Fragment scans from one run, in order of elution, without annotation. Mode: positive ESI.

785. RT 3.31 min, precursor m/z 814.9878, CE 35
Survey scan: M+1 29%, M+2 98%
242.139[106] 344.029[177] 345.934[136] 437.911[774] 439.146[214] 439.982[1000] 441.077[72] 531.974[103]
533.980[124] 617.038[57] 619.059[79]

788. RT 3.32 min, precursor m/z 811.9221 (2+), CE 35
666.345[163] 667.075[56] 680.279[493] 680.995[241] 723.134[185] 728.518[57] 736.828[1000] 737.510[457]
788.335[163] 789.100[100] 793.624[88] 802.233[86] 995.495[43] 1066.453[82] 1164.498[68] 1165.517[219]
1166.550[77] 1222.584[74]

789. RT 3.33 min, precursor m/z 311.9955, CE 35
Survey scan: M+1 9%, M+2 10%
177.075[61] 203.966[199] 206.125[83] 209.123[51] 210.042[56] 211.133[59] 246.017[617] 247.100[134]
248.088[344] 269.883[612] 283.249[158] 284.011[1000]

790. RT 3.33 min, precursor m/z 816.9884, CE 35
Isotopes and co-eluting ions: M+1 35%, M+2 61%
242.082[66] 343.895[79] 346.012[121] 347.916[55] 437.954[330] 438.914[109] 439.952[1000] 441.136[216]
442.105[442] 457.034[79] 534.006[86] 535.944[93] 619.068[51] 722.852[47]

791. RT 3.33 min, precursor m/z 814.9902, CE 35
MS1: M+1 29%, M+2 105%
241.982[96] 342.044[45] 344.067[178] 345.983[138] 437.918[898] 439.113[286] 439.977[1000] 441.088[59]
455.550[81] 456.953[43] 531.937[93] 533.921[154] 617.032[46] 619.091[63]

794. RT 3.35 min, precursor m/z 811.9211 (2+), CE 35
666.244[121] 666.985[42] 680.273[316] 681.024[179] 722.926[129] 728.064[47] 736.968[1000] 737.991[121]
788.501[189] 793.746[80] 802.265[65] 1066.478[55] 1164.566[75] 1165.554[151] 1166.578[56] 1222.631[72]

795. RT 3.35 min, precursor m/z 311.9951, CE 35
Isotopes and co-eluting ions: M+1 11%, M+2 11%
177.013[46] 203.908[124] 205.976[81] 210.081[48] 211.125[52] 245.980[564] 246.984[93] 248.008[251]
269.882[464] 283.980[1000]

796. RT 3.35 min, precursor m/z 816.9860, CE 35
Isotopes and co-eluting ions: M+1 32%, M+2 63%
242.018[69] 244.057[53] 343.924[77] 346.036[160] 348.079[72] 437.959[301] 439.190[194] 439.960[1000]
441.005[203] 442.020[450] 457.479[78] 531.968[43] 533.964[146] 535.157[58] 536.037[58] 619.068[49]

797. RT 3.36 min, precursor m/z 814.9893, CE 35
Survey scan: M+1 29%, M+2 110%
242.152[83] 341.980[41] 343.916[155] 345.945[138] 437.998[772] 439.011[165] 440.002[1000] 441.101[43]
531.962[100] 534.093[140] 619.139[51]

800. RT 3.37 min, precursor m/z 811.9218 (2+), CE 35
666.254[109] 680.380[561] 681.475[53] 722.835[115] 723.595[50] 728.584[45] 736.434[207] 737.068[1000]
738.018[83] 788.513[229] 793.664[87] 802.197[86] 1066.563[73] 1164.574[80] 1165.556[185] 1166.619[68]
1222.652[77]

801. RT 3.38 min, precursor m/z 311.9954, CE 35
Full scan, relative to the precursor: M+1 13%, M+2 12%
177.078[57] 204.091[195] 206.057[90] 210.137[45] 211.176[53] 246.048[577] 247.055[128] 248.046[326]
249.117[56] 270.060[496] 283.178[85] 284.063[1000]

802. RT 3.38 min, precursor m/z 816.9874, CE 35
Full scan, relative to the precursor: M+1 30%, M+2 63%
242.018[71] 244.133[41] 344.028[91] 346.015[169] 348.070[87] 437.912[276] 439.105[176] 439.998[1000]
440.986[186] 441.996[489] 533.241[53] 533.971[134] 536.057[73] 619.027[49] 722.910[41]

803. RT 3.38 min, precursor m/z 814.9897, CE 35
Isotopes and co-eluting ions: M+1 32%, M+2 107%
242.039[91] 343.951[174] 346.047[140] 437.976[848] 439.054[237] 440.003[1000] 440.988[49] 455.390[69]
457.022[57] 532.007[104] 532.990[45] 534.036[130] 617.038[43] 619.086[66]

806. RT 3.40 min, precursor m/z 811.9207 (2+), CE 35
666.260[121] 667.030[57] 680.397[602] 681.455[46] 722.823[119] 723.672[43] 728.182[48] 736.844[1000]
737.555[327] 788.617[234] 794.048[82] 802.247[83] 1066.476[76] 1164.645[99] 1165.541[166] 1166.592[57]
1222.555[76]

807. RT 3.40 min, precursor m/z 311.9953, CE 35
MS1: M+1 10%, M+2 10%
177.019[48] 204.040[203] 205.986[91] 209.191[44] 210.094[62] 211.111[75] 245.171[50] 246.082[622]
247.042[170] 248.021[325] 269.119[74] 269.933[512] 283.060[206] 283.974[1000]

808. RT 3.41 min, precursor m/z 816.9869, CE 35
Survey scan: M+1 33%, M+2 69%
242.107[59] 243.946[56] 344.133[95] 345.982[148] 347.943[52] 437.957[337] 439.213[173] 440.114[1000]
441.159[242] 442.005[514] 457.559[44] 533.940[136] 534.958[43] 536.007[51] 619.001[56] 621.144[49]

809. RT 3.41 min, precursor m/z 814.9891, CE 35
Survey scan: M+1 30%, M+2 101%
242.052[89] 343.998[169] 345.953[155] 437.968[791] 438.994[173] 439.991[1000] 441.028[53] 455.336[46]
457.495[62] 531.968[124] 534.082[143] 619.160[66]

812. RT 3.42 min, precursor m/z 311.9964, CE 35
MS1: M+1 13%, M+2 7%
177.104[58] 204.068[197] 206.074[87] 209.113[43] 210.142[54] 211.179[62] 245.179[42] 246.075[608]
247.077[171] 248.067[297] 269.873[562] 283.162[142] 283.998[1000]

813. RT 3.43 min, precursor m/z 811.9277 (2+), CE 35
666.230[134] 667.062[55] 680.219[549] 681.001[209] 722.782[133] 723.422[55] 736.802[1000] 737.515[499]
788.596[251] 793.640[84] 794.554[43] 802.223[102] 995.591[46] 1066.449[102] 1164.488[58] 1165.559[196]
1166.643[73] 1222.666[107]

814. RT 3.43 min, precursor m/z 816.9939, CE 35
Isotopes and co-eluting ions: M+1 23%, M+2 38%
242.134[74] 244.078[47] 343.928[87] 345.995[152] 347.994[64] 438.036[308] 439.022[144] 439.957[1000]
440.966[254] 441.971[465] 532.137[42] 533.396[42] 534.083[101] 535.042[43] 536.081[72] 619.073[49]

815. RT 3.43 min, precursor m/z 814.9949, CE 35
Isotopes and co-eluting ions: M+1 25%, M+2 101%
242.058[74] 343.989[128] 345.995[137] 437.919[775] 438.917[157] 439.934[1000] 440.948[52] 456.669[44]
531.940[113] 534.034[138] 619.196[45]

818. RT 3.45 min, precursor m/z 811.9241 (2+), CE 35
666.252[128] 680.310[500] 680.958[108] 722.987[155] 728.580[43] 736.801[1000] 737.523[408] 788.427[130]
789.071[95] 793.324[59] 794.032[106] 802.271[100] 1065.405[42] 1066.486[65] 1164.504[91] 1165.567[182]
1166.627[62] 1222.604[68]

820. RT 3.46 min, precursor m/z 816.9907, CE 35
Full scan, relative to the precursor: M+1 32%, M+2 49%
242.114[81] 244.066[48] 344.011[82] 345.972[165] 347.988[78] 437.966[284] 439.087[154] 440.006[1000]
440.974[208] 442.000[491] 457.422[66] 531.967[41] 533.953[127] 535.908[70] 619.082[65]

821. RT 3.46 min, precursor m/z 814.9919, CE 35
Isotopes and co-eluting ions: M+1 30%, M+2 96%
242.056[80] 343.931[183] 345.966[160] 437.989[761] 438.981[160] 440.000[1000] 441.047[61] 455.485[47]
457.426[86] 531.947[113] 533.958[127] 619.088[63]

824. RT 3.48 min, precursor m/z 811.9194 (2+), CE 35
666.501[164] 680.254[468] 681.045[231] 723.005[191] 736.805[1000] 737.510[463] 788.333[142] 789.034[136]
793.617[77] 794.547[47] 802.250[86] 995.516[53] 1066.516[76] 1164.544[78] 1165.547[183] 1166.548[86]
1222.599[82]

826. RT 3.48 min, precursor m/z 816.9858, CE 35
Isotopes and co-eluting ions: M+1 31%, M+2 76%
242.042[73] 344.013[94] 346.044[180] 348.130[71] 437.955[336] 439.132[192] 439.997[1000] 440.998[233]
441.963[490] 443.000[44] 457.386[71] 534.029[107] 534.993[40] 535.974[56] 619.084[75] 620.192[43]

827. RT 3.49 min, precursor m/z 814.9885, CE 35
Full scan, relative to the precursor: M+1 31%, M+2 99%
242.079[79] 344.087[158] 346.052[154] 437.935[750] 438.990[185] 439.992[1000] 441.110[66] 455.552[67]
531.924[118] 533.142[62] 534.037[139] 617.018[54] 619.037[56]

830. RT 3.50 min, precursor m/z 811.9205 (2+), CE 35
666.235[80] 667.019[47] 680.344[362] 681.127[129] 723.033[117] 737.008[1000] 738.001[94] 788.566[210]
793.745[67] 802.274[74] 1066.505[61] 1164.562[61] 1165.531[122] 1166.472[50] 1222.600[64]

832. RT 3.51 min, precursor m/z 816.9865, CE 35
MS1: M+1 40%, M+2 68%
242.182[74] 343.938[83] 345.950[143] 348.004[59] 438.012[258] 438.944[133] 439.952[1000] 440.976[201]
441.932[459] 442.982[51] 533.990[137] 535.019[55] 536.033[50] 619.200[48]

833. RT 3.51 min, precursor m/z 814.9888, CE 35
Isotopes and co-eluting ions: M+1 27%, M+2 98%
242.110[80] 343.962[154] 346.013[142] 437.951[760] 439.221[186] 440.010[1000] 455.291[44] 457.296[55]
531.959[106] 533.150[42] 533.941[119] 617.025[46] 619.059[77]

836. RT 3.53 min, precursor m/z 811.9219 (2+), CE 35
666.281[91] 680.342[405] 681.124[135] 722.816[83] 723.540[46] 728.085[46] 736.949[1000] 738.009[89]
788.395[138] 789.214[73] 793.698[81] 802.148[76] 1066.453[61] 1164.483[60] 1165.517[142] 1166.595[49]
1222.571[55]

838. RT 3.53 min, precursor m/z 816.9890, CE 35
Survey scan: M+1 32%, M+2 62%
242.101[90] 243.974[40] 343.989[66] 346.001[104] 346.992[44] 348.039[89] 437.935[381] 439.041[148]
439.912[1000] 440.960[231] 441.957[463] 534.003[187] 535.021[45] 535.881[61] 619.063[105]

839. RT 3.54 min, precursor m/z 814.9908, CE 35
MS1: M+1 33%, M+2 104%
242.098[89] 344.043[149] 346.079[125] 437.965[793] 439.010[147] 439.975[1000] 441.066[55] 455.385[55]
457.524[53] 531.931[93] 534.026[122] 617.061[47] 619.072[64]

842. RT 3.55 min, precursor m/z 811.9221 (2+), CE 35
666.271[123] 666.936[41] 680.317[501] 681.083[149] 722.828[120] 723.601[62] 728.152[47] 736.782[1000]
737.556[456] 788.547[228] 794.018[90] 802.206[81] 1066.521[77] 1164.591[97] 1165.598[173] 1166.591[74]
1222.539[75]

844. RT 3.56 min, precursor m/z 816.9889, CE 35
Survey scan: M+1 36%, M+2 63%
242.029[72] 343.945[94] 345.948[217] 348.038[73] 438.028[308] 439.251[179] 439.999[1000] 440.990[215]
441.954[527] 457.209[50] 533.975[154] 536.053[86] 619.139[62]

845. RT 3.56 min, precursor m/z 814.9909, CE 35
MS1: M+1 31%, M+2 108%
242.181[102] 344.029[160] 346.019[151] 438.007[795] 439.012[158] 439.936[1000] 441.016[69] 455.360[46]
531.958[109] 533.993[116] 619.209[61]

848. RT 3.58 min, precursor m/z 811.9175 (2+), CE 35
666.156[159] 666.939[89] 680.280[477] 681.023[245] 722.789[102] 723.560[111] 728.399[52] 736.775[1000]
737.589[590] 788.564[275] 793.658[105] 802.151[88] 1065.528[64] 1066.526[91] 1164.569[111] 1165.568[223]
1166.605[92] 1222.640[68]

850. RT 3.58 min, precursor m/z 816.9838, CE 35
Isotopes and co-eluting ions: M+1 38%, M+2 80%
241.959[71] 344.037[85] 346.044[131] 347.983[77] 437.931[300] 439.036[164] 439.958[1000] 441.003[227]
441.957[490] 456.788[42] 457.493[57] 532.054[57] 533.958[187] 534.904[41] 536.007[70] 619.102[61]

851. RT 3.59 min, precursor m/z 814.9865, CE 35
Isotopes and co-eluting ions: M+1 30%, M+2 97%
242.150[75] 344.077[165] 345.987[131] 437.955[845] 439.043[181] 439.976[1000] 440.945[64] 455.221[47]
531.952[96] 534.028[130] 619.123[60]

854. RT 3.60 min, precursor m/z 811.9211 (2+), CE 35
666.232[140] 667.118[50] 680.255[440] 681.049[198] 723.020[166] 728.577[47] 736.786[1000] 737.520[384]
788.570[236] 794.054[80] 802.186[77] 1065.567[40] 1066.505[78] 1164.498[68] 1165.531[183] 1166.565[65]
1222.576[78]

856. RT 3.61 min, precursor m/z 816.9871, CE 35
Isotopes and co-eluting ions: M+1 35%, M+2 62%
242.124[77] 244.191[47] 343.924[89] 345.960[178] 348.088[74] 437.959[314] 439.184[188] 439.949[1000]
441.079[237] 441.976[474] 532.005[46] 534.054[169] 535.017[49] 535.990[69] 619.101[58]

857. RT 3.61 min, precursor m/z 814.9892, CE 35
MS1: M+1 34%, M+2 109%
242.084[103] 343.961[145] 345.978[120] 437.994[778] 439.061[210] 439.964[1000] 440.917[50] 456.868[42]
532.024[106] 534.107[145] 617.062[66] 619.128[42]

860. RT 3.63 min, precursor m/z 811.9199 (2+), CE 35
666.228[89] 680.314[316] 681.078[112] 723.065[106] 737.042[1000] 788.534[179] 793.702[80] 802.295[63]
1066.548[53] 1164.722[68] 1165.598[122] 1166.606[50] 1222.626[42]

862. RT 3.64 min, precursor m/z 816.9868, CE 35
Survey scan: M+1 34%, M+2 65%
242.150[80] 244.104[47] 343.898[105] 345.986[184] 347.973[61] 437.987[353] 438.933[134] 439.909[1000]
440.952[227] 441.946[516] 457.440[45] 532.087[47] 534.012[134] 534.959[52] 535.949[67] 619.182[43]

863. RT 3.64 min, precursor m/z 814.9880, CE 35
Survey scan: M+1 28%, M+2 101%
242.119[100] 341.973[49] 344.071[118] 346.086[106] 437.926[878] 438.982[203] 439.968[1000] 441.110[44]
455.021[47] 455.713[47] 457.667[46] 531.935[93] 534.016[158] 617.059[46] 619.040[67]

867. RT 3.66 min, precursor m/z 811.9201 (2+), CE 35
665.926[51] 666.552[119] 680.270[506] 681.052[209] 722.949[149] 728.586[46] 736.805[1000] 737.537[411]
788.523[233] 793.703[112] 801.896[42] 802.507[58] 1065.511[49] 1066.465[81] 1164.594[70] 1165.543[205]
1166.623[57] 1222.568[64]

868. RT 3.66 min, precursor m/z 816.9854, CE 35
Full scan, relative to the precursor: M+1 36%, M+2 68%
242.121[82] 244.194[50] 344.076[97] 345.955[186] 348.022[53] 437.935[317] 439.092[168] 439.979[1000]
440.965[210] 442.117[452] 457.453[70] 534.039[184] 535.074[47] 535.990[66] 619.094[61] 620.070[52]

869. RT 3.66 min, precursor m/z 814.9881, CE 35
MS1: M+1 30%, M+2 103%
242.058[94] 343.949[192] 346.030[163] 437.972[939] 439.070[198] 440.018[1000] 441.099[90] 455.699[42]
457.234[51] 531.992[93] 533.994[146] 617.135[43] 619.120[95]

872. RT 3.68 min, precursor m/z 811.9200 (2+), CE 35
666.526[159] 680.255[466] 681.023[220] 723.026[169] 728.474[44] 736.790[1000] 737.545[457] 788.589[247]
793.785[124] 802.312[130] 1065.437[45] 1066.506[89] 1067.530[52] 1164.650[103] 1165.612[190] 1166.659[68]
1222.547[79]

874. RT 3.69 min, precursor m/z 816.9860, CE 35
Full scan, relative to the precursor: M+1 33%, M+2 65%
242.043[71] 344.020[73] 346.040[145] 348.091[78] 437.936[311] 439.109[192] 439.965[1000] 440.976[230]
442.004[490] 457.681[59] 531.953[41] 533.960[151] 535.054[45] 536.032[74] 619.088[58]

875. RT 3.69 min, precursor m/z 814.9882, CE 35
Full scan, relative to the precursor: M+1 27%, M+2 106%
242.137[66] 343.924[139] 346.026[158] 437.955[843] 439.083[212] 439.964[1000] 441.084[73] 455.534[56]
456.538[41] 457.502[66] 532.014[134] 534.061[125] 617.208[50] 619.148[65]

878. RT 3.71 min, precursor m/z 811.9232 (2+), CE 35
666.223[89] 680.324[370] 681.093[99] 722.851[100] 723.593[42] 728.087[55] 736.977[1000] 738.050[70]
788.628[240] 793.726[73] 802.346[67] 1066.543[56] 1164.589[59] 1165.542[150] 1166.506[52] 1222.527[51]

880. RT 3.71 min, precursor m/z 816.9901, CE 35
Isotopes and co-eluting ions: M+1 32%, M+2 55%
242.151[70] 344.025[75] 345.957[143] 348.093[72] 438.009[262] 439.015[108] 440.007[1000] 440.989[186]
441.973[458] 457.673[61] 534.025[100] 536.024[69] 619.090[54]

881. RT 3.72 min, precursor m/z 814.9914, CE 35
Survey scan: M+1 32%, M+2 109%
242.043[84] 344.009[125] 345.977[95] 437.935[688] 438.985[126] 439.971[1000] 441.029[45] 455.402[81]
531.898[83] 533.934[104] 617.157[47] 619.112[51]

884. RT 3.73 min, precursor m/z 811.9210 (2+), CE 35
666.137[71] 680.409[471] 681.515[66] 723.024[140] 728.179[57] 736.948[1000] 737.900[77] 788.573[179]
793.641[82] 802.079[66] 1065.515[43] 1066.455[52] 1164.698[90] 1165.634[128] 1166.600[48] 1222.623[46]

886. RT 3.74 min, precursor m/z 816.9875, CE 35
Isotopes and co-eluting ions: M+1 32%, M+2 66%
242.127[70] 244.149[45] 343.952[86] 345.982[149] 347.954[68] 437.984[281] 439.022[102] 439.958[1000]
440.956[229] 441.946[433] 532.000[43] 534.011[131] 619.151[49] 621.129[44]

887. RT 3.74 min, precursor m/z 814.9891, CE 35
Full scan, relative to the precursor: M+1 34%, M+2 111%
242.027[53] 343.928[146] 345.973[140] 437.962[765] 438.993[173] 439.985[1000] 441.056[58] 455.468[60]
456.918[45] 457.662[50] 531.945[98] 533.976[107] 619.166[54]

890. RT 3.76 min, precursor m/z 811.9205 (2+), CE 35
666.274[139] 667.096[44] 680.280[521] 680.994[189] 722.930[141] 723.661[47] 736.817[1000] 737.543[423]
788.349[171] 789.066[99] 793.670[93] 794.662[42] 802.223[79] 1066.561[78] 1164.625[99] 1165.577[174]
1166.552[67] 1222.569[81]

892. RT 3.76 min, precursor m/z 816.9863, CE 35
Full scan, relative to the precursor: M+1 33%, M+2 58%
242.088[64] 244.098[42] 344.043[56] 346.048[145] 348.059[44] 437.960[221] 439.875[1000] 440.978[181]
442.004[395] 457.462[54] 533.958[102] 535.922[46] 619.074[52]

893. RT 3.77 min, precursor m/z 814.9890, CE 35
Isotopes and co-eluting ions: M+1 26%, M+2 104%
242.092[58] 244.166[52] 343.982[159] 345.993[180] 437.934[804] 438.906[174] 439.995[1000] 441.018[69]
455.707[51] 532.000[96] 533.943[118] 617.096[43] 619.000[63]

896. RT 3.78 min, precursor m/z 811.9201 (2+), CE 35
666.227[127] 666.865[54] 680.238[546] 681.044[252] 722.817[112] 723.580[66] 728.506[50] 736.763[1000]
737.649[476] 788.540[286] 789.480[50] 793.726[84] 802.503[65] 1066.494[71] 1164.691[88] 1165.565[201]
1166.550[65] 1222.584[78]

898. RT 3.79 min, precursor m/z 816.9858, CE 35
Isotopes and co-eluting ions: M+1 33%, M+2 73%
242.114[53] 244.132[40] 344.069[86] 345.931[180] 347.906[55] 438.008[281] 438.996[109] 439.974[1000]
441.005[237] 441.959[472] 457.681[41] 532.016[47] 534.044[148] 535.973[64] 619.029[60]

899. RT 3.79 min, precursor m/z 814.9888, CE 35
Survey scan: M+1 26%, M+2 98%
242.123[92] 343.905[152] 345.983[149] 437.929[935] 438.945[177] 439.936[1000] 440.984[80] 455.758[40]
457.556[47] 531.995[147] 534.023[144] 617.082[43] 619.067[66]

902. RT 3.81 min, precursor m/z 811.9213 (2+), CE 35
666.677[115] 680.288[494] 681.044[200] 723.040[147] 728.122[54] 736.849[1000] 737.568[359] 788.574[244]
793.754[79] 802.180[86] 1065.501[43] 1066.492[78] 1164.578[73] 1165.576[174] 1166.612[72] 1222.558[72]

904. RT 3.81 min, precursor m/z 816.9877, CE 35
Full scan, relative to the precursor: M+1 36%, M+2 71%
242.086[64] 244.098[55] 343.901[75] 345.982[172] 348.035[75] 437.918[332] 438.940[178] 439.964[1000]
441.030[223] 441.995[541] 443.116[50] 457.286[75] 532.043[53] 533.261[42] 534.068[138] 535.906[87]
619.239[60] 620.888[42]

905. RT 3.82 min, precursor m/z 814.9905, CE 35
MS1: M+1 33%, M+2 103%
242.099[86] 343.927[191] 346.116[137] 437.948[854] 438.928[163] 439.939[1000] 441.062[71] 455.436[56]
456.775[41] 457.691[56] 531.970[107] 533.969[130] 619.063[56]

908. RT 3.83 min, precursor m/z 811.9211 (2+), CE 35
666.197[111] 680.236[287] 680.968[151] 722.812[94] 723.622[47] 727.828[41] 736.958[1000] 738.102[112]
788.293[117] 789.074[81] 794.199[74] 1066.498[65] 1164.573[53] 1165.547[167] 1166.589[55] 1222.615[58]

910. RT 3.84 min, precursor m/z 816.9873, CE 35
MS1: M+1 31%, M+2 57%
242.095[103] 244.031[49] 344.015[81] 345.239[54] 345.977[201] 347.969[92] 437.999[302] 438.978[156]
439.951[1000] 441.044[277] 441.936[505] 457.470[100] 532.019[48] 533.998[153] 534.916[49] 535.985[82]
619.116[70] 722.994[42]

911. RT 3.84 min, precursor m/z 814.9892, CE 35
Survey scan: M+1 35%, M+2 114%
241.994[109] 343.956[155] 346.078[146] 437.946[819] 439.100[257] 439.982[1000] 440.962[55] 455.473[61]
457.457[65] 531.924[141] 533.955[144] 619.130[72]

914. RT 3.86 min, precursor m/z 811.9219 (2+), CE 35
666.110[68] 666.867[60] 680.272[334] 681.038[152] 722.849[105] 728.185[42] 736.958[1000] 737.962[90]
788.424[96] 789.082[91] 794.106[55] 802.193[80] 1066.451[47] 1164.695[76] 1165.555[133] 1166.529[51]
1222.566[49]

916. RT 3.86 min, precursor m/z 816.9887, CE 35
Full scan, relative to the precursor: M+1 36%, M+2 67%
242.155[78] 244.026[48] 344.037[73] 345.897[166] 347.945[56] 437.947[260] 439.168[165] 439.948[1000]
440.963[158] 441.943[425] 457.256[51] 458.105[41] 533.976[132] 536.026[64] 619.001[74]

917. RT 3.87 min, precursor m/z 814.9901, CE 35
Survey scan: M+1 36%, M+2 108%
242.111[90] 343.943[169] 345.974[129] 437.933[849] 439.099[214] 439.978[1000] 440.922[61] 455.467[64]
456.980[41] 457.660[43] 531.986[111] 533.989[158] 617.093[53] 619.056[56]

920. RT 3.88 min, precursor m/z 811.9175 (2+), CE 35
666.362[145] 680.289[409] 681.037[156] 722.785[104] 728.598[53] 736.570[309] 737.173[1000] 788.568[213]
793.637[80] 802.181[84] 1066.512[61] 1164.484[61] 1165.543[173] 1166.578[72] 1221.912[46] 1222.635[57]

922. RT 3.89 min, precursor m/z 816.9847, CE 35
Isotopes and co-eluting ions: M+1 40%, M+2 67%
242.062[77] 244.061[50] 344.116[71] 345.994[138] 347.929[74] 437.983[283] 439.001[106] 439.991[1000]
440.985[237] 442.049[469] 457.534[62] 531.986[60] 533.942[125] 534.956[47] 535.988[63] 618.954[76]
621.154[42]

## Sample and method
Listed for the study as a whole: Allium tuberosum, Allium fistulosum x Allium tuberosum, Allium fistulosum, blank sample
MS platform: LTQ-FT (Thermo Fisher Scientific)
Run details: cultivar: Nakamidori; tissue: leaf; organism: Allium fistulosum x Allium tuberosum
Data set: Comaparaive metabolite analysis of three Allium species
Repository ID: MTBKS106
